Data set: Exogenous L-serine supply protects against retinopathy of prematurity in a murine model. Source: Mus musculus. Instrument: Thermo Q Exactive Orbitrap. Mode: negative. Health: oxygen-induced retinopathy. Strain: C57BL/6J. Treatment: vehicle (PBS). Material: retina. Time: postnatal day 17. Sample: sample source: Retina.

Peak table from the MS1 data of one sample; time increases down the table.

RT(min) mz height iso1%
3.59 186.066 2.5e4 -
3.59 312.037 2.3e4 -
3.59 256.909 2.0e4 -
3.59 284.125 1.6e4 -
3.59 256.119 1.5e4 -
3.59 305.126 1.4e4 -
3.59 238.109 1.2e4 -
3.62 181.972 1.0e5 -
3.62 722.511 4.7e4 -
3.62 822.576 4.5e4 -
3.62 84.559 2.8e4 -
3.62 221.859 2.3e4 -
3.62 69.904 2.2e4 -
3.62 166.567 2.0e4 -
3.62 168.973 2.0e4 -
3.62 298.021 1.9e4 -
3.62 764.562 1.7e4 -
3.62 78.339 1.6e4 -
3.62 308.125 1.5e4 -
3.62 489.302 1.5e4 -
3.62 258.098 1.4e4 -
3.62 629.132 1.4e4 -
3.62 206.081 1.3e4 -
3.64 165.054 4.1e4 49
3.64 164.970 2.9e4 -
3.64 185.069 2.7e4 -
3.64 88.473 2.3e4 -
3.64 229.984 2.1e4 -
3.64 209.082 1.7e4 -
3.64 574.246 1.7e4 -
3.64 125.054 1.6e4 -
3.64 259.094 1.5e4 -
3.64 178.097 1.4e4 -
3.66 217.091 2.5e4 -
3.66 285.270 1.9e4 -
3.66 353.889 1.7e4 -
3.66 279.617 1.5e4 -
3.66 187.181 1.4e4 -
3.68 135.005 7.4e4 -
3.68 202.107 4.4e4 -
3.68 162.901 2.8e4 -
3.68 850.606 1.9e4 -
3.68 115.556 1.7e4 -
3.68 462.219 1.5e4 -
3.70 115.075 4.2e4 -
3.70 135.003 3.2e4 -
3.70 178.080 2.3e4 -
3.70 164.898 2.0e4 -
3.70 147.074 1.5e4 -
3.72 107.015 5.2e4 -
3.72 245.114 2.3e4 -
3.72 232.119 2.2e4 -
3.72 107.060 2.0e4 -
3.75 849.604 6.8e4 -
3.75 767.542 4.9e4 -
3.75 222.025 4.0e4 -
3.75 84.559 2.4e4 -
3.77 774.543 7.3e4 42
3.77 148.086 2.0e4 -
3.79 94.996 2.8e4 -
3.79 192.076 2.4e4 -
3.79 192.032 2.3e4 -
3.79 231.087 2.1e4 -
3.79 78.370 2.0e4 -
3.79 184.069 1.9e4 -
3.79 276.099 1.7e4 -
3.79 279.110 1.6e4 -
3.79 188.064 1.6e4 -
3.81 107.055 5.0e4 -
3.83 91.045 1.3e4 -
3.86 244.119 2.2e4 -
3.86 126.066 1.8e4 -
3.86 117.027 1.4e4 -
3.88 203.092 1.1e5 -
3.88 191.092 1.1e5 -
3.88 158.071 9.8e4 -
3.88 243.099 8.9e4 -
3.88 155.035 8.6e4 -
3.88 230.103 8.4e4 -
3.88 134.046 8.3e4 -
3.88 255.099 6.8e4 -
3.88 242.103 6.6e4 -
3.88 170.046 6.4e4 -
3.88 199.061 5.6e4 -
3.88 181.050 5.2e4 -
3.88 240.088 5.0e4 -
3.88 205.072 4.9e4 -
3.88 172.050 4.6e4 -
3.88 158.034 4.6e4 -
3.88 226.072 4.4e4 -
3.88 269.114 4.4e4 -
3.88 750.543 4.3e4 -
3.88 203.056 3.9e4 -
3.88 217.072 3.8e4 -
3.88 188.081 3.6e4 -
3.88 170.071 3.4e4 -
3.88 199.097 3.2e4 -
3.88 253.119 3.0e4 -
3.88 249.088 2.7e4 -
3.88 244.083 2.7e4 -
